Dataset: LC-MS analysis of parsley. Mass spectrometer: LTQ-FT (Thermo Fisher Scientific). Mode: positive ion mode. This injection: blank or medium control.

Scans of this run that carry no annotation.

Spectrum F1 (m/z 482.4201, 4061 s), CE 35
HIGH [50-100%] | 463.8097, 364.4475
MID [15-50%] | 465.3180, 342.2906, 307.2433, 184.0803
LOW [0-15%] | 464.6989, 461.6697, 446.3085, 443.8079, 440.6531, 439.4499, 438.2255, 435.9118, 435.0518, 426.2072, 423.2261, 418.6715

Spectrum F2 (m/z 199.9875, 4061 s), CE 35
HIGH [50-100%] | 158.8426
LOW [0-15%] | 182.0641, 181.0556, 176.8158, 129.0749, 121.9205, 114.1341, 108.1105, 97.9595, 97.0388, 95.9382, 94.0788, 93.0840, 84.0069, 83.1064, 82.1180, 80.9639, 68.9071

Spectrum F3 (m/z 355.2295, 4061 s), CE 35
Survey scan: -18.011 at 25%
HIGH [50-100%] | 337.1218
MID [15-50%] | 313.8822
LOW [0-15%] | 337.9716, 331.8752, 331.1482, 327.3600, 319.1635, 309.0896, 295.2615, 268.8040, 267.1383, 265.2038, 243.2097, 227.0566, 225.1084, 171.0559, 157.0674, 111.1025

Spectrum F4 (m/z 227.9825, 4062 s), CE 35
HIGH [50-100%] | 186.9230
LOW [0-15%] | 211.0404, 210.2280, 207.0896, 199.8401, 193.2161, 175.1951, 172.1322, 170.0828, 166.0089, 144.1215, 135.1272, 133.9068, 116.1465, 106.9928, 91.0061, 81.0498

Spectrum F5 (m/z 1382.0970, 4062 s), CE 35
HIGH [50-100%] | 1364.7831

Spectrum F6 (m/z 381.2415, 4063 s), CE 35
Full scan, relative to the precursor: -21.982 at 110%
HIGH [50-100%] | 363.3332
LOW [0-15%] | 364.2517, 356.9282, 345.0505, 340.0010, 337.0476, 335.3254, 321.3554, 307.3577, 267.0213, 235.0439, 233.1098, 223.0502, 217.9040, 195.1554, 164.9458, 163.0550, 141.9504

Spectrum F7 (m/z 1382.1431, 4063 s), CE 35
HIGH [50-100%] | 1351.8643, 1320.2739, 1301.3176
MID [15-50%] | 1363.6387, 1279.3645, 1237.2876
LOW [0-15%] | 1130.4738

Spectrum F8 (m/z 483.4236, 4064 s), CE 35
HIGH [50-100%] | 382.3905
MID [15-50%] | 383.4091, 324.3208
LOW [0-15%] | 465.0387, 459.8680, 447.4093, 437.2351, 426.4964, 408.6596, 365.3656, 364.4422, 342.3215, 325.3364, 308.3282, 307.3723, 246.1431, 245.2779, 184.1483

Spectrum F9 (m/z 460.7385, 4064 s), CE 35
HIGH [50-100%] | 443.3593, 442.2631, 419.2429
MID [15-50%] | 418.2351, 416.4123, 414.1270, 397.7845
LOW [0-15%] | 450.3123, 433.0269, 425.2267, 423.7733, 417.0412, 415.1523, 392.8642, 387.2378, 367.7451, 321.2283, 195.1955

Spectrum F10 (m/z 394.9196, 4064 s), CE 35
HIGH [50-100%] | 377.2694
MID [15-50%] | 376.2787
LOW [0-15%] | 359.3824, 353.7021, 352.7902, 349.1024, 348.2889, 339.0497, 337.3273, 335.2861, 319.2413, 309.1382, 308.1276, 297.1538, 293.2265, 282.1983, 275.2697, 200.9401

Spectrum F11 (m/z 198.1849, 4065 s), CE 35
HIGH [50-100%] | 121.0730, 97.0750, 83.0840
MID [15-50%] | 163.2107, 156.9951, 128.0944, 114.0732, 111.0496, 107.0218, 100.1102, 94.9708, 93.0387, 86.0180, 81.0289, 79.0169, 72.0428, 69.0054, 66.9841

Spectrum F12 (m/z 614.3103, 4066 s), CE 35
HIGH [50-100%] | 596.0390, 568.2385
MID [15-50%] | 604.1361, 596.9739, 585.7405, 584.0980, 581.9543, 577.6635, 567.4946, 555.6263, 546.8239, 538.6033, 471.1345, 398.1753, 395.1828, 381.2364, 325.1292, 208.1411

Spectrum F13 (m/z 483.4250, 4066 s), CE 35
HIGH [50-100%] | 382.3883
MID [15-50%] | 383.4484, 324.3123
LOW [0-15%] | 465.5073, 464.5526, 441.9703, 437.4874, 426.2643, 408.2813, 364.4373, 343.3810, 342.3705, 307.3832, 265.2136, 184.1095

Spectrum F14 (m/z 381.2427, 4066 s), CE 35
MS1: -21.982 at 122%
HIGH [50-100%] | 363.3586
MID [15-50%] | 362.6975
LOW [0-15%] | 372.3598, 371.7502, 364.3163, 339.6888, 335.1954, 323.1162, 321.0721, 308.2599, 304.3271, 293.2213, 279.1867, 237.0629, 227.2688, 225.0275, 209.1268, 193.1592

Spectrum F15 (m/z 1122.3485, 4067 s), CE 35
HIGH [50-100%] | 990.0685, 890.0985
MID [15-50%] | 991.1991, 878.1587, 758.1786
LOW [0-15%] | 1107.2512, 1091.6818, 1059.7655, 980.7432, 909.4303, 891.3628, 879.1924, 870.2479, 778.2086, 678.4548, 566.1202, 454.2853, 321.9461

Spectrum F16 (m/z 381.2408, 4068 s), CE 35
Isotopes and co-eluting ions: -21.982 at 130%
HIGH [50-100%] | 363.3959
MID [15-50%] | 362.6863
LOW [0-15%] | 372.8009, 371.9380, 360.1981, 345.2041, 341.1134, 339.8878, 335.2147, 323.2805, 293.2503, 287.2218, 255.2769, 251.2272, 234.0823, 209.0788, 208.2054, 195.1070

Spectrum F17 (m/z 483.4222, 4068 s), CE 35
HIGH [50-100%] | 382.4021
MID [15-50%] | 383.3954, 324.2986
LOW [0-15%] | 465.5352, 464.5081, 447.1226, 441.8780, 365.4009, 364.3771, 343.3807, 342.2113, 325.3638, 306.6971, 245.2604, 184.1864

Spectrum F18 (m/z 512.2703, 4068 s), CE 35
HIGH [50-100%] | 494.2326
MID [15-50%] | 493.4224, 476.2894, 468.3294, 392.4009
LOW [0-15%] | 503.5875, 498.8462, 495.4764, 466.1216, 463.1450, 450.8882, 434.1270, 406.9266, 384.2675, 382.1537, 327.0825, 310.3651, 182.9895

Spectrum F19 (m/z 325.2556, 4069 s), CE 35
HIGH [50-100%] | 269.1889
MID [15-50%] | 307.2572, 268.2896
LOW [0-15%] | 294.9534, 289.2394, 283.3510, 279.0321, 267.2069, 265.3021, 247.2136, 238.8501, 225.1473, 213.1948, 212.0883, 184.9987, 149.1135, 95.0818

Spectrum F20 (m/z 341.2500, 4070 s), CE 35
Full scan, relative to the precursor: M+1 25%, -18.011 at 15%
HIGH [50-100%] | 325.2775
LOW [0-15%] | 307.3826, 269.1517, 123.0648

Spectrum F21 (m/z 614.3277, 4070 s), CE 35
HIGH [50-100%] | 596.2148
MID [15-50%] | 597.3382, 595.3188, 569.3511, 567.1878, 555.5715, 543.2072, 539.6313, 533.6069, 451.4189, 409.3813, 359.3170, 315.3748, 287.0883
LOW [0-15%] | 569.9927, 509.5687, 508.3559, 483.4530

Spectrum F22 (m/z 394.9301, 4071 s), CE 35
HIGH [50-100%] | 377.2422
MID [15-50%] | 376.4350
LOW [0-15%] | 387.8878, 385.6835, 373.6783, 359.2086, 354.2827, 352.2810, 349.0888, 348.3476, 337.2933, 335.2071, 297.3640, 267.9613, 247.1499, 220.9787, 217.0194, 208.9976

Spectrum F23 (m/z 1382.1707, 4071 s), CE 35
HIGH [50-100%] | 1327.8346

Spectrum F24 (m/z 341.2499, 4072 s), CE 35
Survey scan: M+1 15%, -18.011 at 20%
HIGH [50-100%] | 325.2932

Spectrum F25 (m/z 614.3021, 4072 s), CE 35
HIGH [50-100%] | 596.3980, 595.5128
MID [15-50%] | 606.1695, 599.5250, 597.2703, 583.0648, 579.1508, 569.7874, 568.4916, 567.6021, 556.0150, 535.5944, 517.4090, 508.3566, 489.3519, 352.1865, 335.9742, 220.9115

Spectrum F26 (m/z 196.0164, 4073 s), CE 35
HIGH [50-100%] | 154.9605, 138.1282
MID [15-50%] | 184.1165
LOW [0-15%] | 186.7891, 179.1385, 178.0853, 177.1380, 172.8342, 153.0036, 139.0371, 135.0099, 132.9373, 119.9897, 118.9315, 111.0814, 109.1224, 95.0572, 88.9025

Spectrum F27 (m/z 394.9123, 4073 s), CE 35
HIGH [50-100%] | 377.3866
LOW [0-15%] | 388.9120, 386.2596, 382.1828, 367.3676, 365.1572, 358.0379, 354.0399, 349.3647, 348.4014, 337.1513, 333.0086, 292.3022, 291.2948, 283.3198, 262.2712, 218.8331, 165.1022

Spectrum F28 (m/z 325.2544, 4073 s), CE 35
HIGH [50-100%] | 269.1663
MID [15-50%] | 307.1875, 268.1755
LOW [0-15%] | 289.1057, 284.0713, 283.0873, 267.0084, 249.1788, 247.2573, 225.2159, 213.1628, 212.1494, 185.0933, 172.9709, 171.1509, 157.0788, 136.9727, 121.0428

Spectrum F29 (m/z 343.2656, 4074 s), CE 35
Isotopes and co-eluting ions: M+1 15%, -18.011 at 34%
HIGH [50-100%] | 325.2694
LOW [0-15%] | 307.2354, 247.2904, 231.2888, 108.9480

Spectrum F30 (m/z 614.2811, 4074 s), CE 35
HIGH [50-100%] | 596.3645, 595.5040, 567.6000
MID [15-50%] | 597.6774, 591.4937, 590.7261, 585.7763, 584.6992, 576.2560, 568.4749, 555.5089, 554.3764, 552.4407, 539.3966, 504.1425
LOW [0-15%] | 518.2667, 483.1052, 359.9556

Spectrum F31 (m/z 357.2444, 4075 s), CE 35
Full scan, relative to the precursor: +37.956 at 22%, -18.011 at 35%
HIGH [50-100%] | 339.3352
LOW [0-15%] | 329.4088, 328.1699, 325.3673, 321.3099, 315.8210, 309.2943, 297.3620, 269.1752, 245.1466, 242.8976, 227.0629, 121.1588

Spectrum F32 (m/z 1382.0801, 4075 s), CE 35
HIGH [50-100%] | 1272.5830
MID [15-50%] | 1311.9106, 1280.7065

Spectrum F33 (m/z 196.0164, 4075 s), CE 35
HIGH [50-100%] | 154.9713, 138.0817
MID [15-50%] | 177.0978
LOW [0-15%] | 178.1527, 171.8434, 159.1118, 153.0100, 152.0940, 151.0987, 139.0608, 137.0149, 136.1481, 135.1549, 124.0951, 123.0586, 110.0432, 88.9935, 81.0364

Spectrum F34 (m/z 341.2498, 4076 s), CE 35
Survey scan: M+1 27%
HIGH [50-100%] | 323.2840
LOW [0-15%] | 305.1754, 300.0323, 299.1988, 247.2685, 245.1154, 217.1815, 173.0485, 161.1000, 151.1056, 149.1430, 147.0690, 135.0895, 121.0225, 109.0584

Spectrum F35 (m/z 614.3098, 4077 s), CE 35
HIGH [50-100%] | 596.3978, 595.4828
MID [15-50%] | 604.8156, 600.7709, 597.7637, 597.0394, 572.8391, 556.7020, 533.8738, 497.2386, 373.2493
LOW [0-15%] | 578.4478, 575.8336, 567.6177, 563.3405, 487.9392, 471.1918, 397.2766

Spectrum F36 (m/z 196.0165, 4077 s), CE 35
HIGH [50-100%] | 154.9007, 137.9695
MID [15-50%] | 184.0456, 178.0993, 177.1387, 138.9770
LOW [0-15%] | 184.8678, 175.9386, 172.9816, 159.9626, 153.0899, 151.9924, 151.0625, 140.0144, 134.1460, 133.0612, 123.8291, 89.1107

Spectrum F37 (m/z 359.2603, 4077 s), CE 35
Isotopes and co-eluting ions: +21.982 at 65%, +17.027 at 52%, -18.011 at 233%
HIGH [50-100%] | 341.2962
LOW [0-15%] | 349.7420, 342.2428, 323.1671, 320.9814, 318.1186, 314.6736, 312.7780, 296.3337, 277.0885, 265.2248, 247.3007, 229.1826, 226.2843, 216.9166, 185.1032, 151.0421, 133.0854

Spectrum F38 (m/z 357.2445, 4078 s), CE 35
HIGH [50-100%] | 339.3293
LOW [0-15%] | 335.9803, 333.7274, 328.7614, 321.2318, 315.9799, 314.6717, 311.3124, 303.0557, 297.2702, 296.2749, 269.1759, 245.0061, 241.2185, 227.1776, 212.9816, 188.8506, 174.9657

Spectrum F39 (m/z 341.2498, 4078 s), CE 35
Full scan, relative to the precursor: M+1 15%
HIGH [50-100%] | 323.3506
LOW [0-15%] | 299.1044, 295.2397, 247.2689, 245.2307, 241.2860, 231.1310, 217.1917, 203.1969, 189.0426, 175.0876, 163.0617, 161.0826, 149.0304, 135.0713, 123.0464, 121.1244, 109.0004

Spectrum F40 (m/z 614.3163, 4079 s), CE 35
HIGH [50-100%] | 596.0638
MID [15-50%] | 597.6652, 596.8174, 572.6069, 461.4818
LOW [0-15%] | 568.0726, 567.2353, 553.5118, 546.6255, 539.4749, 497.4213, 480.9086, 470.0544, 462.3221, 402.8906, 383.3093, 380.3767, 235.1543

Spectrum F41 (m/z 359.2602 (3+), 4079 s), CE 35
HIGH [50-100%] | 341.2561, 340.4691
LOW [0-15%] | 341.9057, 324.1103, 323.3464, 318.0591, 317.3787, 315.8636, 314.5634, 313.1755, 312.5096, 297.5145, 296.3109, 295.1881, 269.1888, 265.4048, 251.1779, 245.1446

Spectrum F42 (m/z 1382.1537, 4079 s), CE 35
HIGH [50-100%] | 1147.6797
MID [15-50%] | 1323.3096, 1238.5000

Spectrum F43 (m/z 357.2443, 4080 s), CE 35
HIGH [50-100%] | 339.4016
LOW [0-15%] | 336.2289, 333.3054, 329.3007, 321.1212, 315.8991, 315.0650, 314.1294, 311.1605, 300.1801, 269.0025, 245.2011, 241.1931, 227.0759, 213.1613, 199.1142, 137.1228

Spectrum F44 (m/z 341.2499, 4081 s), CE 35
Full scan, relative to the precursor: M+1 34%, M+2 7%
HIGH [50-100%] | 323.2823
LOW [0-15%] | 295.1523, 285.1871, 247.2304, 245.1729, 231.1229, 217.1806, 189.0929, 175.0573, 163.1703, 161.0556, 149.1565, 147.0688, 143.0869, 135.1145, 121.0429, 109.1176

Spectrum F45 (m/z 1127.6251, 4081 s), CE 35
HIGH [50-100%] | 992.6909
MID [15-50%] | 1109.9612, 1097.3098, 1082.2550, 1081.2080, 1064.4106, 1041.2437
LOW [0-15%] | 1037.8334, 649.0087

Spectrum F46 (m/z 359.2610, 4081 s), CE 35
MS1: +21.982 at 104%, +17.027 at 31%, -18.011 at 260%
HIGH [50-100%] | 341.3505
MID [15-50%] | 323.1871
LOW [0-15%] | 350.2275, 318.0765, 317.3365, 314.2473, 313.1331, 298.7147, 268.2221, 258.9807, 255.2096, 251.2722, 246.8437, 245.1928, 241.0698, 202.2315, 177.0521, 163.1400

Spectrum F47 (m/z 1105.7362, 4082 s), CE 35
HIGH [50-100%] | 1087.1975, 1082.3148, 1023.4602, 774.1296, 699.7109
MID [15-50%] | 1085.5339

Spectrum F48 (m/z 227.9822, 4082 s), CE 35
HIGH [50-100%] | 186.9257
LOW [0-15%] | 215.2107, 212.9713, 211.2029, 210.1236, 207.2398, 200.0744, 185.2124, 183.9628, 173.1632, 172.0692, 170.0767, 156.0993, 153.9539, 141.0568, 127.0748, 115.9544, 109.0874

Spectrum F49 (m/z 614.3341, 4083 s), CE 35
HIGH [50-100%] | 597.1050, 596.1330, 586.7144
MID [15-50%] | 595.0744, 591.7901, 584.8576, 569.1053, 498.1174, 471.9082, 423.3292, 332.2037, 238.7451, 237.1758, 236.2302
LOW [0-15%] | 532.1055, 469.3359, 345.4104, 268.3177

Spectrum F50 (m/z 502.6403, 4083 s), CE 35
HIGH [50-100%] | 485.1674, 484.2859
MID [15-50%] | 466.2231, 459.7178, 456.2591, 183.1591
LOW [0-15%] | 483.0517, 467.3824, 443.8907, 440.7457, 439.0284, 409.9922, 405.2768, 363.6906, 356.9417, 334.1959, 276.8363, 263.3150

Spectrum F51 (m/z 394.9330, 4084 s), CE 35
HIGH [50-100%] | 377.3579
LOW [0-15%] | 376.3286, 366.2852, 363.1683, 359.3637, 358.1161, 354.2158, 349.3289, 348.3088, 337.2187, 335.0891, 297.3042, 281.3370, 253.1056, 235.2278, 209.2240

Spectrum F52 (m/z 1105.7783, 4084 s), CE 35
HIGH [50-100%] | 1087.6560, 1048.4585, 1027.3389, 1006.7314
MID [15-50%] | 1081.6458, 687.3785

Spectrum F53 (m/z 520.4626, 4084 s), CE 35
HIGH [50-100%] | 503.3154, 502.2402
MID [15-50%] | 460.5126
LOW [0-15%] | 496.9240, 485.1046, 484.3403, 479.2977, 477.9316, 475.2781, 464.1322, 457.2075, 436.1556, 431.1926, 420.1792, 413.0862, 393.2940, 270.7556, 254.9805

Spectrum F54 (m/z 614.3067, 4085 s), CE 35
HIGH [50-100%] | 596.7159, 595.8260
MID [15-50%] | 604.7366, 597.3895, 567.6514, 565.8691, 554.4023, 550.2667, 521.3829, 513.5002, 376.2893, 195.0474
LOW [0-15%] | 605.5466, 568.2926, 541.7591, 496.7851, 464.3644, 357.6797

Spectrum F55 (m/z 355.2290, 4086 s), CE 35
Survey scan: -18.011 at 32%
HIGH [50-100%] | 337.3143
MID [15-50%] | 336.4131, 326.3657, 313.8119
LOW [0-15%] | 331.6809, 327.3275, 319.1553, 301.3401, 298.2128, 297.1913, 281.0484, 267.1203, 255.1359, 213.0965, 189.1147, 170.9889, 156.9785, 118.9239

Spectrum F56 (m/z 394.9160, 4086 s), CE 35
HIGH [50-100%] | 377.2933
MID [15-50%] | 376.3412
LOW [0-15%] | 386.2005, 383.0502, 378.2503, 374.0264, 367.1167, 359.2246, 351.4185, 349.4107, 339.4031, 335.2850, 333.8047, 323.6563, 295.2659, 293.1467, 279.2924, 267.1157

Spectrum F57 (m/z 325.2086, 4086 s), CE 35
HIGH [50-100%] | 269.1685, 268.1756
MID [15-50%] | 307.2480
LOW [0-15%] | 289.2437, 267.2247, 247.2820, 229.1899, 213.2422, 212.1825, 211.1264, 196.9320, 182.9957, 169.0259, 165.1039, 136.9939, 108.9923

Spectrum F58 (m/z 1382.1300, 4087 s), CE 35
HIGH [50-100%] | 1364.0272

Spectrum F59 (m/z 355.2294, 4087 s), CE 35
HIGH [50-100%] | 337.2928
MID [15-50%] | 313.8151
LOW [0-15%] | 342.9800, 338.0881, 331.3410, 319.2637, 301.0513, 297.3275, 285.0883, 281.2237, 267.0606, 261.3089, 241.0619, 225.2086, 201.1151, 186.0036, 149.0556, 132.9858

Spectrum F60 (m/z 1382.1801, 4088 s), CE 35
HIGH [50-100%] | 1125.3705
